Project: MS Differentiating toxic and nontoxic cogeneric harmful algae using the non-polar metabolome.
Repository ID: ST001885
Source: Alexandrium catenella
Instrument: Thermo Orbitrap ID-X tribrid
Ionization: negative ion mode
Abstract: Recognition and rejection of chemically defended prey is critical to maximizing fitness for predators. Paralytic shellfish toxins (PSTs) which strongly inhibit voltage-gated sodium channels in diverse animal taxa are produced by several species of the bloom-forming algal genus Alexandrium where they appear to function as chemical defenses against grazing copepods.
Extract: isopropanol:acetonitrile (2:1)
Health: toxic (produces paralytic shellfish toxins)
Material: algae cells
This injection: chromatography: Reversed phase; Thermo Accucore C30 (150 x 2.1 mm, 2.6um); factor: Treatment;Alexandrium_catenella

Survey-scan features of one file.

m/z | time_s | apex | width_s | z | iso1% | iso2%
893.877 | 240 | 2.7e6 | 4 | 1 | 61 | 18
583.414 | 240 | 1.7e6 | 6 | 1 | 28 | -
715.500 | 240 | 7.3e5 | 4 | 1 | 47 | 13
985.518 | 240 | 5.5e6 | 4 | 1 | 67 | 20
158.975 | 240 | 1.8e6 | 7 | 1 | 4 | 4
501.396 | 240 | 9.8e5 | 4 | 1 | 32 | -
841.547 | 241 | 1.9e6 | 4 | 1 | 43 | 16
459.409 | 241 | 1.1e6 | 4 | 1 | 34 | 32
909.580 | 241 | 7.9e5 | 5 | 1 | 51 | 16
846.610 | 241 | 1.7e6 | 4 | 1 | 54 | 16
537.426 | 241 | 5.7e5 | 4 | 1 | 32 | -
771.527 | 242 | 1.2e6 | 4 | 1 | 40 | 11
850.536 | 242 | 7.9e5 | 4 | 1 | 52 | -
821.590 | 242 | 4.2e6 | 4 | 1 | 51 | 13
807.574 | 243 | 2.4e6 | 5 | 1 | 54 | 12
798.574 | 243 | 8.1e5 | 4 | 1 | 45 | 15
1025.254 | 243 | 6.3e5 | 4 | 1 | 88 | 64
741.516 | 244 | 1.4e6 | 5 | 1 | 43 | 15
935.595 | 244 | 9.0e5 | 4 | 1 | 56 | 17
876.552 | 245 | 1.4e6 | 5 | 1 | 47 | 12
861.502 | 245 | 9.7e5 | 6 | 1 | 44 | 11
793.514 | 246 | 5.4e7 | 4 | 1 | 47 | 12
767.532 | 246 | 6.8e5 | 4 | 1 | 35 | -
1588.037 | 246 | 5.4e5 | 3 | 1 | 92 | 52
632.489 | 246 | 8.8e6 | 4 | 1 | 40 | 8
197.808 | 246 | 7.3e5 | 4 | - | - | -
955.508 | 246 | 6.4e5 | 3 | 1 | 65 | 18
902.567 | 247 | 1.8e6 | 5 | 1 | 51 | 16
653.511 | 247 | 1.5e6 | 5 | 1 | 42 | 9
586.484 | 247 | 1.0e6 | 4 | 1 | 36 | -
622.460 | 247 | 8.0e5 | 5 | 1 | 43 | 32
759.518 | 247 | 5.4e5 | 5 | 1 | 37 | 9
824.547 | 247 | 3.5e6 | 6 | 1 | 62 | 17
564.463 | 248 | 3.6e6 | 6 | 1 | 35 | 7
821.542 | 248 | 2.5e6 | 4 | - | - | -
1034.525 | 248 | 5.9e5 | 3 | 1 | 69 | 28
889.549 | 249 | 7.1e5 | 5 | 1 | 75 | 16
819.530 | 249 | 4.0e6 | 5 | 1 | 47 | -
822.537 | 250 | 1.9e7 | 4 | 1 | 50 | -
845.545 | 250 | 1.5e6 | 4 | 1 | 51 | 9
701.488 | 250 | 9.4e5 | 6 | 1 | 44 | 32
825.494 | 251 | 1.5e6 | 6 | 1 | 49 | 14
788.524 | 251 | 8.9e5 | 5 | 1 | 51 | 13
711.516 | 251 | 4.8e6 | 7 | 1 | 42 | 9
779.504 | 252 | 2.7e6 | 5 | 1 | 44 | 10
932.647 | 252 | 2.0e6 | 4 | 1 | 60 | 15
469.438 | 252 | 9.5e5 | 4 | 1 | 32 | 7
847.558 | 252 | 9.2e5 | 4 | 1 | 51 | 15
802.605 | 252 | 2.3e6 | 5 | 1 | 47 | 13
870.610 | 252 | 8.5e5 | 4 | 1 | 55 | 20
838.569 | 252 | 7.7e5 | 4 | 1 | 49 | 12
810.574 | 253 | 8.7e6 | 4 | 1 | 52 | 12
745.503 | 253 | 2.8e6 | 4 | 1 | 43 | 9
878.561 | 253 | 7.9e5 | 4 | 1 | 48 | 15
961.611 | 253 | 7.0e5 | 4 | 1 | 49 | 18
797.542 | 256 | 1.0e7 | 4 | 1 | 49 | 13
865.530 | 256 | 1.1e6 | 5 | 1 | 48 | 18
552.465 | 257 | 2.2e6 | 6 | 1 | 35 | 6
646.505 | 258 | 6.8e6 | 6 | 1 | 43 | 9
854.564 | 258 | 4.1e6 | 5 | 1 | 48 | 12
1287.733 | 258 | 1.6e6 | 5 | 1 | 68 | 26
600.499 | 258 | 6.8e5 | 6 | 1 | 42 | -
997.648 | 258 | 6.6e5 | 4 | 1 | 57 | 19
714.493 | 259 | 3.0e6 | 6 | 1 | 42 | 8
760.483 | 259 | 2.0e6 | 6 | 1 | 48 | 12
636.476 | 259 | 8.5e5 | 6 | 1 | 39 | 36
890.567 | 260 | 6.6e5 | 4 | 1 | 51 | 10
823.558 | 260 | 6.2e5 | 4 | 1 | 42 | 10
793.468 | 261 | 7.5e5 | 4 | 1 | 45 | 12
679.490 | 261 | 1.7e6 | 6 | 1 | 37 | 11
747.477 | 262 | 6.0e5 | 5 | - | - | -
158.975 | 262 | 1.0e6 | 7 | - | - | -
871.483 | 262 | 6.6e5 | 4 | 1 | 62 | 19
801.512 | 263 | 1.5e6 | 4 | 1 | 52 | 12
781.547 | 263 | 1.2e6 | 5 | 1 | 53 | 12
578.479 | 263 | 1.0e6 | 4 | 1 | 38 | 8
757.505 | 263 | 5.4e5 | 4 | 1 | 58 | -
553.494 | 264 | 6.4e5 | 4 | 1 | 38 | -
702.492 | 265 | 5.6e6 | 4 | 1 | 42 | 10
651.465 | 265 | 1.9e6 | 4 | 1 | 43 | 8
721.503 | 265 | 6.3e5 | 4 | 1 | 38 | -
1027.566 | 265 | 6.3e5 | 4 | 1 | 77 | 27
634.505 | 265 | 4.2e7 | 4 | 1 | 44 | 9
748.483 | 265 | 6.1e6 | 7 | 1 | 48 | 14
588.499 | 265 | 4.2e6 | 4 | 1 | 39 | 7
1224.013 | 265 | 8.1e5 | 3 | 1 | 91 | 40
847.558 | 266 | 2.7e6 | 6 | 1 | 49 | 18
1363.041 | 269 | 2.6e6 | 3 | 1 | 84 | 35
873.459 | 269 | 2.5e6 | 3 | 1 | 56 | 15
1337.026 | 269 | 1.3e6 | 5 | 1 | 89 | 38
847.444 | 269 | 1.2e6 | 3 | 1 | 51 | 13
798.537 | 269 | 8.2e5 | 4 | 1 | 46 | 25
841.521 | 269 | 6.8e5 | 5 | 1 | 62 | -
769.547 | 269 | 6.4e5 | 6 | 1 | 42 | 14
624.476 | 269 | 2.1e7 | 3 | 1 | 40 | 32
747.518 | 269 | 1.1e7 | 7 | 1 | 43 | 10
651.495 | 269 | 3.1e6 | 4 | 1 | 40 | 10
1125.680 | 269 | 9.8e5 | 4 | 1 | 62 | 21
902.567 | 269 | 7.2e5 | 4 | 1 | 39 | 10
773.534 | 270 | 2.7e7 | 4 | 1 | 47 | 11
